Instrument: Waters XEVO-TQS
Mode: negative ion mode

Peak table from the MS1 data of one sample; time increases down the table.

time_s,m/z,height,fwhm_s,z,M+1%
47,305.308,7.4e6,25,-,-
47,303.195,7.1e6,25,-,-
47,292.505,6.9e6,33,-,-
47,303.131,6.5e6,25,-,-
47,200.765,6.3e6,22,-,-
47,294.297,6.3e6,25,-,-
47,304.092,6.2e6,38,-,-
47,294.361,6.1e6,25,-,-
47,207.360,5.5e6,51,-,-
47,316.767,4.3e6,20,-,-
47,345.510,4.1e6,16,-,-
50,214.274,1.4e7,83,-,-
50,223.557,1.2e7,41,-,-
50,294.617,1.1e7,14,-,-
50,305.564,1.1e7,17,-,-
50,203.262,1.1e7,72,-,-
50,314.462,1.0e7,27,-,-
50,314.526,1.0e7,27,-,-
50,303.323,1.0e7,22,-,-
50,207.744,1.0e7,49,-,-
50,301.659,9.8e6,17,-,-
50,314.910,9.7e6,17,-,-
50,207.936,9.6e6,67,-,-
50,314.334,9.6e6,25,-,-
50,303.964,9.2e6,20,-,-
50,314.718,8.9e6,30,-,-
50,314.398,8.5e6,27,-,-
50,207.680,8.4e6,54,-,-
50,292.889,8.4e6,25,-,-
50,292.761,8.2e6,33,-,-
50,314.975,7.8e6,30,-,-
50,305.820,7.8e6,25,-,-
50,292.441,7.5e6,20,-,-
50,301.403,6.8e6,25,-,-
50,294.425,6.7e6,25,-,-
50,294.233,6.7e6,20,-,-
50,292.633,6.7e6,25,-,-
50,305.756,6.7e6,22,-,-
50,305.628,6.5e6,33,-,-
50,292.697,6.4e6,35,-,-
